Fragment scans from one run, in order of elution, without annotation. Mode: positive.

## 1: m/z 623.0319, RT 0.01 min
# LARGE [> 30 %]
623.032 / 540.009
# MEDIUM [10–30 %]
477.988 / 558.016 / 393.970 / 475.992 / 415.970 / 413.976 / 455.986 / 541.009
# SMALL [≤ 10 %]
331.950 / 329.956 / 351.957 / 125.991 / 269.933 / 416.964 / 457.986 / 311.949 / 349.958 / 353.952 / 289.938 / 540.080 / 287.948 / 267.946 / 478.988 / 333.950 / 212.917 / 537.998

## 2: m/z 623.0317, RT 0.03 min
# LARGE [> 30 %]
623.032 / 540.007 / 558.017
# MEDIUM [10–30 %]
477.989 / 455.987 / 475.993 / 393.969 / 351.957 / 331.951
# SMALL [≤ 10 %]
541.006 / 415.971 / 457.978 / 478.984 / 125.992 / 289.946 / 290.929 / 329.959 / 394.974 / 391.970 / 559.008 / 309.954 / 352.945 / 353.954 / 456.994 / 413.976 / 332.951 / 332.999 / 352.017

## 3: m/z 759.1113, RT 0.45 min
# LARGE [> 30 %]
622.029 / 138.092 / 121.064
# MEDIUM [10–30 %]
623.028 / 122.064
# SMALL [≤ 10 %]
540.013 / 622.175 / 234.083 / 139.089 / 226.070 / 624.029

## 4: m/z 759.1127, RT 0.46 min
# LARGE [> 30 %]
622.028 / 121.065 / 138.091
# MEDIUM [10–30 %]
623.029
# SMALL [≤ 10 %]
48.037 / 531.831 / 224.958 / 704.676 / 115.042 / 93.074 / 122.065 / 139.095 / 643.999 / 624.043

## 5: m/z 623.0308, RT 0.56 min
# LARGE [> 30 %]
623.032 / 540.005 / 477.990 / 558.017 / 455.986
# MEDIUM [10–30 %]
393.970 / 415.970 / 331.953 / 475.995 / 351.958 / 413.976
# SMALL [≤ 10 %]
541.008 / 329.956 / 457.982 / 292.923 / 478.979 / 291.942 / 289.942 / 311.950 / 287.945 / 269.937 / 411.983 / 559.016 / 125.992 / 212.912 / 265.949 / 395.963 / 477.007

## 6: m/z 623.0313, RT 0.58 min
# LARGE [> 30 %]
540.006 / 623.031 / 477.991 / 558.017
# MEDIUM [10–30 %]
475.994 / 393.972 / 455.985 / 541.006 / 291.939 / 351.957 / 331.951 / 415.971 / 478.993 / 413.976
# SMALL [≤ 10 %]
353.951 / 395.959 / 287.946 / 289.943 / 329.959 / 354.941 / 332.948 / 621.081 / 602.021 / 292.922 / 540.095 / 125.993 / 309.949 / 290.001

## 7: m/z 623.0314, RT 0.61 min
# LARGE [> 30 %]
623.033 / 540.005 / 477.990
# MEDIUM [10–30 %]
558.016 / 475.995 / 393.970 / 455.985 / 541.006 / 413.977
# SMALL [≤ 10 %]
415.971 / 331.953 / 289.944 / 353.950 / 290.926 / 168.000 / 333.951 / 287.948 / 351.962 / 457.983 / 125.990 / 292.923 / 291.941 / 248.979 / 496.002 / 542.003 / 373.969 / 245.929 / 411.974

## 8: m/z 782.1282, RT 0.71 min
# LARGE [> 30 %]
144.081
# MEDIUM [10–30 %]
161.106 / 622.028 / 145.084
# SMALL [≤ 10 %]
115.057 / 628.040 / 482.076 / 71.003 / 624.061 / 162.112 / 693.971 / 143.075

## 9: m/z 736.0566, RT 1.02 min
# LARGE [> 30 %]
644.008 / 115.039
# MEDIUM [10–30 %]
645.012 / 530.708 / 502.794 / 552.884 / 622.037 / 253.866 / 442.950 / 644.138
# SMALL [≤ 10 %]
544.934 / 460.747 / 284.874 / 408.758 / 576.525 / 646.031 / 470.838 / 484.991 / 500.972 / 527.813 / 495.006 / 642.796 / 416.831 / 672.025 / 332.939 / 645.995 / 301.889 / 420.846

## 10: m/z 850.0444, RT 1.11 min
# LARGE [> 30 %]
807.997
# MEDIUM [10–30 %]
626.258 / 809.006 / 460.018 / 811.008 / 675.999
# SMALL [≤ 10 %]
562.692 / 226.111 / 644.007 / 576.731 / 521.802 / 450.846 / 679.791 / 810.007 / 230.091 / 808.167 / 726.032 / 479.809 / 531.812 / 660.000 / 667.677 / 578.771 / 777.348 / 489.995 / 448.856 / 642.534 / 573.827 / 650.814

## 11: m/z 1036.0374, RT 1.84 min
# LARGE [> 30 %]
943.989
# MEDIUM [10–30 %]
115.039 / 945.000 / 644.012 / 526.499 / 527.013 / 413.256 / 530.466 / 714.664 / 813.490
# SMALL [≤ 10 %]
223.045 / 626.472 / 918.854 / 227.011 / 944.549 / 922.043 / 946.016 / 848.657 / 893.802 / 898.885 / 558.743 / 781.683 / 797.693 / 568.658 / 802.776 / 903.265 / 644.057 / 790.327

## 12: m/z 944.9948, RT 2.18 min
# LARGE [> 30 %]
944.993 / 729.029 / 865.925 / 845.705 / 416.790 / 418.940 / 764.823 / 799.720 / 690.720 / 778.584 / 781.788 / 927.768 / 644.031 / 840.735 / 674.129
# MEDIUM [10–30 %]
673.690 / 520.899 / 928.167

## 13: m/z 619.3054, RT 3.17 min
# LARGE [> 30 %]
540.007 / 477.990 / 393.972
# MEDIUM [10–30 %]
475.994 / 558.015 / 413.974 / 476.997 / 455.987 / 541.005 / 540.082
# SMALL [≤ 10 %]
415.972 / 176.814 / 457.975 / 267.939 / 291.939 / 394.015 / 356.167 / 269.941 / 495.995 / 115.087 / 414.044 / 559.035 / 494.025 / 351.959 / 394.966 / 395.969 / 413.013 / 498.666

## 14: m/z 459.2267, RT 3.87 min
# LARGE [> 30 %]
199.090 / 131.026
# MEDIUM [10–30 %]
175.092 / 86.095 / 337.066 / 98.099 / 236.079 / 335.178 / 102.074 / 257.136 / 212.141 / 280.013 / 285.048 / 281.072 / 86.006 / 153.104 / 284.177 / 334.276 / 431.153 / 172.077 / 132.027 / 347.151 / 114.974 / 258.905 / 246.918 / 270.983 / 130.052 / 191.109

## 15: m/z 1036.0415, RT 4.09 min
# LARGE [> 30 %]
943.994
# MEDIUM [10–30 %]
944.992 / 116.044 / 688.215 / 787.748 / 752.080 / 656.706 / 674.347 / 866.944 / 957.644 / 115.037 / 850.860 / 799.941 / 622.052 / 1018.732 / 875.546
# SMALL [≤ 10 %]
372.206 / 422.672 / 723.123 / 526.276 / 365.251 / 413.257 / 526.518 / 834.139 / 852.565 / 726.698 / 445.742 / 614.076

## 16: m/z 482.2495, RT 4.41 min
# LARGE [> 30 %]
199.089 / 227.086
# MEDIUM [10–30 %]
200.091 / 86.098 / 102.055 / 115.093 / 295.160 / 356.123 / 424.767 / 373.184 / 51.944 / 446.201 / 133.061 / 445.368 / 169.043 / 202.092 / 166.060 / 211.149 / 322.204 / 335.203 / 436.004 / 405.245 / 129.098 / 197.063 / 465.295
# SMALL [≤ 10 %]
153.098 / 278.107 / 170.117

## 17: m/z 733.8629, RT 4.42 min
# LARGE [> 30 %]
644.009
# MEDIUM [10–30 %]
382.140 / 324.139 / 333.090 / 572.213 / 582.197 / 483.175 / 645.028 / 733.863 / 332.331 / 573.237 / 249.085 / 731.246 / 334.116 / 608.923 / 224.109 / 484.160 / 722.331 / 730.856 / 513.702 / 408.123 / 160.041 / 229.149 / 621.794 / 259.071 / 211.042 / 617.968 / 484.208

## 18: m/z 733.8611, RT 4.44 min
# LARGE [> 30 %]
644.011
# MEDIUM [10–30 %]
115.035 / 573.225 / 572.213 / 582.204 / 485.171 / 639.892 / 717.360 / 333.088 / 106.068 / 224.121 / 160.044 / 249.096 / 554.292 / 645.014 / 86.100 / 407.128 / 731.442 / 712.378 / 721.856 / 730.849 / 731.354 / 334.076 / 413.177 / 731.050 / 306.114 / 365.794 / 723.924

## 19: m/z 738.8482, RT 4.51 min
# LARGE [> 30 %]
644.016 / 722.876 / 645.012
# MEDIUM [10–30 %]
723.372 / 712.380 / 388.781 / 689.994 / 454.243 / 722.994 / 413.288 / 229.086 / 199.088 / 334.170 / 411.205 / 537.983 / 412.165 / 723.865 / 718.852 / 406.467 / 627.004 / 115.038 / 525.136 / 649.000 / 648.499 / 313.145 / 423.809 / 736.893 / 258.157

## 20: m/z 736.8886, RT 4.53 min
# LARGE [> 30 %]
644.009 / 645.021
# MEDIUM [10–30 %]
722.860 / 199.032 / 583.271 / 667.955 / 227.773 / 263.083 / 733.875 / 648.565 / 284.190 / 115.034 / 110.074 / 136.029 / 403.406 / 362.945 / 726.381 / 513.242 / 179.131 / 363.236 / 397.020 / 734.332 / 734.872 / 356.132 / 136.059 / 368.205 / 704.238 / 641.925

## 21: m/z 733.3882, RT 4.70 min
# LARGE [> 30 %]
644.010
# MEDIUM [10–30 %]
645.005 / 115.038 / 326.192 / 483.222 / 622.026 / 733.393 / 334.211 / 354.181 / 730.867 / 213.112 / 195.100 / 714.377
# SMALL [≤ 10 %]
386.019 / 715.866 / 131.006 / 270.100 / 319.875 / 485.255 / 131.046 / 566.211 / 596.302 / 328.192 / 502.745 / 546.695 / 377.015 / 382.920 / 427.282

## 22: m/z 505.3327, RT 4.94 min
# LARGE [> 30 %]
505.329
# MEDIUM [10–30 %]
381.079 / 268.114 / 428.195 / 226.045 / 125.059 / 304.077 / 199.088 / 417.192 / 398.209 / 476.120 / 276.813 / 283.129 / 131.002 / 183.147
# SMALL [≤ 10 %]
88.039 / 356.157 / 358.230 / 459.299 / 211.034 / 463.209 / 341.243 / 140.069 / 249.104 / 285.129 / 242.073 / 400.155 / 190.996

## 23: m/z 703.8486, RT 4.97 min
# LARGE [> 30 %]
644.007
# MEDIUM [10–30 %]
615.037 / 645.015 / 644.128 / 199.127 / 311.189 / 439.176 / 517.950 / 430.860 / 438.174 / 310.989 / 677.339 / 428.224 / 293.180 / 537.752 / 283.125 / 358.844 / 373.215 / 440.182 / 179.017 / 402.293 / 512.311 / 664.047 / 268.118 / 610.588 / 574.195 / 299.945 / 336.909

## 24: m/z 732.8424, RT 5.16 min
# LARGE [> 30 %]
644.011
# MEDIUM [10–30 %]
729.318 / 675.870 / 115.034 / 623.103 / 364.951 / 367.835 / 149.011 / 630.908 / 284.173 / 283.142 / 583.194 / 641.014 / 268.961
# SMALL [≤ 10 %]
281.149 / 643.644 / 576.306 / 339.281 / 638.999 / 184.071 / 729.855 / 313.303 / 644.981 / 377.019 / 601.013 / 625.945 / 646.001 / 438.173

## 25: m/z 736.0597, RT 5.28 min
# LARGE [> 30 %]
644.007
# MEDIUM [10–30 %]
645.020 / 689.222 / 657.404 / 449.818 / 446.989 / 285.183 / 296.978 / 227.113 / 86.094 / 484.213 / 175.034 / 184.073 / 281.139 / 199.088 / 441.212 / 680.343 / 596.762 / 645.163 / 433.108 / 496.529 / 131.024 / 424.177 / 713.336 / 312.765 / 605.036 / 438.182 / 110.074

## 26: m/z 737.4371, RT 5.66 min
# LARGE [> 30 %]
644.013
# MEDIUM [10–30 %]
645.018 / 409.161 / 673.340 / 673.067 / 727.899 / 735.340 / 271.187 / 662.915
# SMALL [≤ 10 %]
142.947 / 387.176 / 101.060 / 249.006 / 243.184 / 541.826 / 607.395 / 628.788 / 550.014 / 133.969 / 716.451 / 244.129 / 102.056 / 151.112 / 246.993 / 341.191 / 484.322 / 328.782 / 410.186

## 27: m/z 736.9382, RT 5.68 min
# LARGE [> 30 %]
644.008
# MEDIUM [10–30 %]
645.017 / 644.108 / 728.913 / 606.322 / 409.154 / 166.056 / 244.165 / 147.083 / 230.919 / 249.257 / 648.915 / 244.128 / 231.097 / 587.335 / 662.982 / 550.154 / 609.022 / 649.098 / 138.909 / 580.011 / 597.938 / 615.328 / 644.946 / 115.035 / 206.079 / 349.009 / 217.139

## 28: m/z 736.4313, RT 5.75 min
# LARGE [> 30 %]
644.011
# MEDIUM [10–30 %]
573.271 / 700.882 / 673.980 / 115.038 / 155.000 / 214.010 / 639.354 / 362.763 / 391.160 / 525.018 / 734.919 / 340.194 / 342.264 / 617.030 / 571.796 / 622.037 / 208.965 / 324.259 / 520.786 / 645.019 / 114.923 / 348.170 / 464.022 / 162.088
# SMALL [≤ 10 %]
646.015 / 693.031 / 628.673

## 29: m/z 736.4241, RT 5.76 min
# LARGE [> 30 %]
644.011
# MEDIUM [10–30 %]
151.007 / 645.015 / 587.383 / 353.184 / 257.076 / 242.150 / 484.319
# SMALL [≤ 10 %]
427.187 / 647.016 / 552.802 / 384.186 / 361.197 / 617.524 / 226.117 / 342.316 / 352.273 / 369.049 / 271.114 / 116.087 / 233.882 / 309.162 / 476.493 / 551.787 / 84.045 / 342.275 / 733.261 / 544.295

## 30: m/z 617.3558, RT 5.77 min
# LARGE [> 30 %]
244.129 / 427.664
# MEDIUM [10–30 %]
117.094 / 540.027 / 299.129 / 343.206 / 340.274 / 257.079 / 449.325 / 455.290 / 558.292 / 479.235 / 233.175 / 239.134 / 355.141 / 426.227 / 601.256 / 101.952 / 169.130 / 265.254 / 394.159 / 493.213 / 563.272 / 579.312 / 356.273 / 533.189 / 607.311 / 498.369

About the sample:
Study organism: Homo sapiens
MS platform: maXis
Preparation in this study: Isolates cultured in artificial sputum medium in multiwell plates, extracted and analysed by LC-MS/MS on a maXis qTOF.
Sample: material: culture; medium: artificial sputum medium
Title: CF Strains ASM Media
Keywords: Cystic Fibrosis, isolates, pathogen
